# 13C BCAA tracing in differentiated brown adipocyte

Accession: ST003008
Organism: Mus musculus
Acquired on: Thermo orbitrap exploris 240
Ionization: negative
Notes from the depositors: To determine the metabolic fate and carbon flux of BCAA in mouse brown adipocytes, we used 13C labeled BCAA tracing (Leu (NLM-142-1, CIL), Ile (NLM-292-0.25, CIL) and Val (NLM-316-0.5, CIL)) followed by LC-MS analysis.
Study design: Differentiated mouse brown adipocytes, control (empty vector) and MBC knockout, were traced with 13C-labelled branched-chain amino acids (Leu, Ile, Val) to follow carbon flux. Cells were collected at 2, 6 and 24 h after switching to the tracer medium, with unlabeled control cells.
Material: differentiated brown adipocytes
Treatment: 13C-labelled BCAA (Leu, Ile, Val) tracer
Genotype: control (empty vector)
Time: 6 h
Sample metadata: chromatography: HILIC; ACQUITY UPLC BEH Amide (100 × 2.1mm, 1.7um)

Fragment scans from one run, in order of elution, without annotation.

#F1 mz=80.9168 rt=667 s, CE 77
|m/z|intensity|
|---:|---:|
|80.917|100|
|60.899|2|

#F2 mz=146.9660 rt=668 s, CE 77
|m/z|intensity|
|---:|---:|
|146.966|2|
|61.988|100|
|45.993|3|

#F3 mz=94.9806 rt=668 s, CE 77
|m/z|intensity|
|---:|---:|
|94.981|70|
|76.970|100|
|75.962|3|
|59.967|2|

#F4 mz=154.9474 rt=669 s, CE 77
|m/z|intensity|
|---:|---:|
|154.947|100|
|138.145|1|
|136.937|1|
|94.981|4|
|85.004|2|
|76.970|24|
|59.014|82|
|58.940|1|

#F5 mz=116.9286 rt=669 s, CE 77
|m/z|intensity|
|---:|---:|
|116.929|100|
|100.926|1|
|99.926|28|
|43.000|1|

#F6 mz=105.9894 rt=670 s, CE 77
|m/z|intensity|
|---:|---:|
|105.990|26|
|76.053|3|
|59.997|100|
|56.912|4|

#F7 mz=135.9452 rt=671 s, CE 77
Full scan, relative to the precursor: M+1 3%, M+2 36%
|m/z|intensity|
|---:|---:|
|135.945|81|
|109.942|100|
|66.010|2|
|61.988|1|

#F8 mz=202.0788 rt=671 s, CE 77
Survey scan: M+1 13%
|m/z|intensity|
|---:|---:|
|159.010|40|
|137.941|100|
|127.986|26|
|117.929|53|
|88.000|26|
|61.988|29|

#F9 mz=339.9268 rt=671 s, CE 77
|m/z|intensity|
|---:|---:|
|219.075|2|
|193.115|2|
|183.012|7|
|164.107|2|
|143.932|2|
|119.050|3|
|82.025|2|
|80.110|1|
|79.957|12|
|61.988|100|

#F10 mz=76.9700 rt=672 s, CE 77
|m/z|intensity|
|---:|---:|
|76.970|100|
|59.967|7|

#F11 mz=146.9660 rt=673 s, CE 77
|m/z|intensity|
|---:|---:|
|146.966|1|
|61.988|100|
|45.993|3|

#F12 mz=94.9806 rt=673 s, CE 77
|m/z|intensity|
|---:|---:|
|94.981|68|
|76.970|100|
|75.962|3|
|59.967|2|

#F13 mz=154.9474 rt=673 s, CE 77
|m/z|intensity|
|---:|---:|
|154.947|100|
|94.981|3|
|86.010|1|
|76.970|18|
|59.014|78|
|46.905|1|

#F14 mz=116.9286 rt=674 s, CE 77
|m/z|intensity|
|---:|---:|
|116.929|100|
|99.926|29|

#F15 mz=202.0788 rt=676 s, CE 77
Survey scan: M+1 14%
|m/z|intensity|
|---:|---:|
|190.963|32|
|159.010|53|
|137.941|100|
|117.929|73|
|106.908|33|
|78.006|33|
|66.010|37|
|48.018|30|

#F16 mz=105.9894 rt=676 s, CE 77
|m/z|intensity|
|---:|---:|
|105.990|35|
|69.090|3|
|59.997|100|
|48.920|4|

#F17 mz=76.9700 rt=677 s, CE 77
|m/z|intensity|
|---:|---:|
|76.970|100|
|59.967|8|

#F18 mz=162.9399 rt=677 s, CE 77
|m/z|intensity|
|---:|---:|
|135.946|3|
|122.968|2|
|118.993|53|
|116.921|5|
|61.988|100|
|56.996|4|
|45.994|3|

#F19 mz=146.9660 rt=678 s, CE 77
|m/z|intensity|
|---:|---:|
|146.966|1|
|61.988|100|
|45.993|3|

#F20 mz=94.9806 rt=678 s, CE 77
|m/z|intensity|
|---:|---:|
|94.981|71|
|76.970|100|
|75.962|3|
|59.967|2|

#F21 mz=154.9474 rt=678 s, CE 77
|m/z|intensity|
|---:|---:|
|154.947|100|
|136.937|1|
|94.981|3|
|85.004|2|
|76.970|21|
|67.045|1|
|59.014|72|
|45.017|1|
|41.999|1|

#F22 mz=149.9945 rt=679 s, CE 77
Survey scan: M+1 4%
|m/z|intensity|
|---:|---:|
|149.995|70|
|148.057|12|
|148.015|9|
|139.021|10|
|132.997|22|
|119.906|24|
|114.937|12|
|106.040|11|
|106.005|51|
|78.959|32|
|41.999|100|
|41.940|11|
|40.965|10|

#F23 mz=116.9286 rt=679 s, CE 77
|m/z|intensity|
|---:|---:|
|116.929|100|
|100.926|1|
|99.926|30|

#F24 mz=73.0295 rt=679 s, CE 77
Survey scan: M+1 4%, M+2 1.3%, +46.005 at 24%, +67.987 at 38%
|m/z|intensity|
|---:|---:|
|73.030|100|
|44.998|3|

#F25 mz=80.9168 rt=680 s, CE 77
|m/z|intensity|
|---:|---:|
|80.917|100|
|64.530|2|
|45.353|1|
|42.051|2|
|41.294|2|
|40.897|2|

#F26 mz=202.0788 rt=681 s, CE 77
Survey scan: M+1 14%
|m/z|intensity|
|---:|---:|
|176.058|37|
|159.010|100|
|142.067|40|
|137.941|96|
|137.025|40|
|117.929|94|
|107.080|38|
|66.010|89|

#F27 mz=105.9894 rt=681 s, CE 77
|m/z|intensity|
|---:|---:|
|105.989|31|
|101.197|4|
|82.516|3|
|59.997|100|
|53.396|3|
|52.364|4|
|41.930|3|

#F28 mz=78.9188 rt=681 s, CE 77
|m/z|intensity|
|---:|---:|
|78.919|100|
|71.307|2|
|69.191|2|
|66.752|2|
|63.962|2|
|62.666|2|
|60.854|2|
|57.902|2|
|52.412|2|
|50.169|1|
|43.461|2|
|40.276|2|

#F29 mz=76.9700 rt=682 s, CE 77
|m/z|intensity|
|---:|---:|
|76.970|100|
|59.967|7|

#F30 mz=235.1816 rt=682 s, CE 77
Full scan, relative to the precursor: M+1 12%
|m/z|intensity|
|---:|---:|
|235.182|100|
|216.939|4|
|216.922|4|
|216.910|12|
|212.166|2|
|212.080|2|
|192.903|7|
|179.119|5|
|178.984|4|
|177.093|3|
|156.944|3|
|154.948|3|
|121.041|27|
|76.970|16|
|61.988|6|

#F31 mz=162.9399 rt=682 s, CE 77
|m/z|intensity|
|---:|---:|
|135.945|4|
|119.051|3|
|118.993|48|
|116.921|4|
|68.026|2|
|61.988|100|
|56.996|3|
|45.994|3|

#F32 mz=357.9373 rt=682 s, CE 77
|m/z|intensity|
|---:|---:|
|338.043|2|
|276.932|6|
|274.882|2|
|258.922|5|
|214.913|3|
|80.896|2|
|61.988|100|

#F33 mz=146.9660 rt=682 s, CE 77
|m/z|intensity|
|---:|---:|
|146.966|2|
|61.988|100|
|45.993|3|

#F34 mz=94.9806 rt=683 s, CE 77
|m/z|intensity|
|---:|---:|
|94.981|67|
|76.970|100|
|75.962|3|
|59.967|1|

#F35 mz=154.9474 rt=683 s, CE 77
|m/z|intensity|
|---:|---:|
|154.947|100|
|94.981|3|
|85.004|1|
|76.970|20|
|59.014|74|

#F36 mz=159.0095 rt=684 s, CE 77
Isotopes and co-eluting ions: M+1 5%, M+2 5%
|m/z|intensity|
|---:|---:|
|159.010|100|
|134.974|9|
|129.056|15|
|119.017|94|
|116.940|23|
|76.970|31|

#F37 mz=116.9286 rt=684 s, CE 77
|m/z|intensity|
|---:|---:|
|116.929|100|
|100.926|1|
|99.926|29|

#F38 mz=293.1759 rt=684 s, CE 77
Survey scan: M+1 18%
|m/z|intensity|
|---:|---:|
|293.179|16|
|275.881|10|
|274.881|60|
|236.105|79|
|232.925|6|
|221.155|100|
|220.147|52|
|214.914|15|
|207.140|3|
|192.116|8|
|176.929|4|
|154.947|6|
|126.905|8|
|104.041|3|
|96.960|12|
|79.958|4|
|76.970|5|
|71.014|7|

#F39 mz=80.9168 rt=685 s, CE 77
|m/z|intensity|
|---:|---:|
|80.917|100|
|76.898|1|
|50.035|1|

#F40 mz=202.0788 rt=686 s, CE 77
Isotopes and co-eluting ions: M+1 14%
|m/z|intensity|
|---:|---:|
|137.941|87|
|137.129|45|
|117.929|100|
|76.970|46|
|67.030|37|
|61.988|38|
|53.991|34|

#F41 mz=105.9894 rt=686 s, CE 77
|m/z|intensity|
|---:|---:|
|105.990|27|
|86.253|4|
|74.031|3|
|60.758|3|
|59.997|100|
|55.241|3|
|41.548|3|
|40.539|3|

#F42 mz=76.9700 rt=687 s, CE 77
|m/z|intensity|
|---:|---:|
|76.970|100|
|59.967|8|

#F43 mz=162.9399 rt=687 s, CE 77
|m/z|intensity|
|---:|---:|
|140.979|2|
|135.945|5|
|119.051|4|
|118.993|44|
|116.921|7|
|97.960|2|
|61.988|100|
|56.996|3|
|45.994|4|

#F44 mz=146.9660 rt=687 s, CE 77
|m/z|intensity|
|---:|---:|
|146.966|1|
|61.988|100|
|45.993|3|

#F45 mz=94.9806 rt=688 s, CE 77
|m/z|intensity|
|---:|---:|
|94.981|67|
|76.970|100|
|75.962|3|
|59.967|2|

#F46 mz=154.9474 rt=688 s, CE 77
|m/z|intensity|
|---:|---:|
|154.947|100|
|118.127|1|
|94.981|4|
|85.004|1|
|76.970|25|
|76.891|1|
|70.974|1|
|59.014|78|

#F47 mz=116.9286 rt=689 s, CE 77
|m/z|intensity|
|---:|---:|
|116.929|100|
|100.926|1|
|99.926|29|

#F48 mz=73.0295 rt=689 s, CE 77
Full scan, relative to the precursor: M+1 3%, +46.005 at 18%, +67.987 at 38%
|m/z|intensity|
|---:|---:|
|73.030|100|
|44.998|3|

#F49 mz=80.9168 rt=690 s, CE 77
|m/z|intensity|
|---:|---:|
|80.917|100|
|67.398|1|
|67.378|1|
|64.816|1|
|51.332|1|
|43.139|1|

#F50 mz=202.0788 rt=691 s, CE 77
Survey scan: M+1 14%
|m/z|intensity|
|---:|---:|
|159.010|53|
|137.941|100|
|117.929|77|
|82.889|39|
|61.988|51|

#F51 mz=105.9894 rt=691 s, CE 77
|m/z|intensity|
|---:|---:|
|105.990|25|
|95.950|3|
|69.917|3|
|59.997|100|

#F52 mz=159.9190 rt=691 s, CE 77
|m/z|intensity|
|---:|---:|
|137.075|3|
|134.047|7|
|128.846|3|
|115.921|100|
|106.073|4|
|99.926|23|
|92.957|3|
|77.008|3|
|61.988|18|

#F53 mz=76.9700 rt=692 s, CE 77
|m/z|intensity|
|---:|---:|
|76.970|100|
|59.967|8|

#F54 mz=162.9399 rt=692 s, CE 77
|m/z|intensity|
|---:|---:|
|146.904|2|
|119.050|4|
|118.993|41|
|116.921|4|
|100.926|2|
|61.988|100|
|56.996|2|
|49.953|2|
|45.993|4|

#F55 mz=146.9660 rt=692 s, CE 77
|m/z|intensity|
|---:|---:|
|146.966|1|
|61.988|100|
|45.993|4|

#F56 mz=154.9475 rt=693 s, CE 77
|m/z|intensity|
|---:|---:|
|154.947|100|
|94.981|3|
|85.004|1|
|76.970|19|
|59.014|85|
|41.999|1|

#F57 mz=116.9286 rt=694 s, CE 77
|m/z|intensity|
|---:|---:|
|116.929|100|
|100.926|1|
|99.926|29|

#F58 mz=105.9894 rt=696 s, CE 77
|m/z|intensity|
|---:|---:|
|105.989|32|
|101.204|3|
|68.688|4|
|59.997|100|
|43.320|4|

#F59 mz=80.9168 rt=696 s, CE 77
|m/z|intensity|
|---:|---:|
|80.917|100|
|60.541|1|
|48.005|1|

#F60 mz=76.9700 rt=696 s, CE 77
|m/z|intensity|
|---:|---:|
|76.970|100|
|59.967|8|

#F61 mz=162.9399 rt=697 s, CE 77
|m/z|intensity|
|---:|---:|
|135.946|2|
|119.051|3|
|118.993|40|
|116.921|4|
|115.868|2|
|93.993|2|
|89.979|2|
|61.988|100|
|59.037|2|
|45.993|4|

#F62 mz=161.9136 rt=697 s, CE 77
|m/z|intensity|
|---:|---:|
|161.914|15|
|134.047|4|
|118.993|4|
|115.921|100|
|99.926|21|
|61.988|16|
|43.925|2|
|42.948|3|
|40.963|2|

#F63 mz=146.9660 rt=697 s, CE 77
|m/z|intensity|
|---:|---:|
|146.966|2|
|61.988|100|
|45.993|3|

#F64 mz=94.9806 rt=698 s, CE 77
|m/z|intensity|
|---:|---:|
|94.981|67|
|76.970|100|
|75.962|2|
|59.967|2|

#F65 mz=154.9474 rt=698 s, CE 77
|m/z|intensity|
|---:|---:|
|154.947|100|
|141.054|1|
|94.981|3|
|85.004|2|
|76.970|24|
|59.014|79|

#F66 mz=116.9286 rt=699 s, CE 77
|m/z|intensity|
|---:|---:|
|116.929|100|
|100.926|1|
|99.926|29|

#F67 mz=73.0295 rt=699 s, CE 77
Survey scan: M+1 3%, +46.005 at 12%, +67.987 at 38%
|m/z|intensity|
|---:|---:|
|73.030|100|
|44.998|2|

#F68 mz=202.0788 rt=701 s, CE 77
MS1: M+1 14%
|m/z|intensity|
|---:|---:|
|159.010|33|
|137.941|60|
|121.015|26|
|117.929|100|
|85.938|24|
|66.010|51|
|48.059|25|

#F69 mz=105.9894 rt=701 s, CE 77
|m/z|intensity|
|---:|---:|
|105.990|32|
|59.997|100|
|45.994|4|

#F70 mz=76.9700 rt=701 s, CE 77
|m/z|intensity|
|---:|---:|
|76.970|100|
|59.967|7|

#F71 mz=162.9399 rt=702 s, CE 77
|m/z|intensity|
|---:|---:|
|157.184|2|
|140.968|2|
|135.945|3|
|118.993|44|
|116.921|6|
|110.116|2|
|100.926|2|
|76.970|2|
|68.025|2|
|61.988|100|
|45.993|4|
|43.068|2|

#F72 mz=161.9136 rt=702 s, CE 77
|m/z|intensity|
|---:|---:|
|161.914|21|
|134.047|5|
|118.993|3|
|115.921|100|
|99.926|24|
|71.089|3|
|63.003|3|
|61.988|18|
|45.046|3|

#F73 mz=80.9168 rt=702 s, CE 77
|m/z|intensity|
|---:|---:|
|80.917|100|
|63.703|1|
|53.860|1|
|47.213|1|
|44.758|1|
|43.881|1|

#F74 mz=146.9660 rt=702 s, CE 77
|m/z|intensity|
|---:|---:|
|146.966|2|
|61.988|100|
|45.993|3|
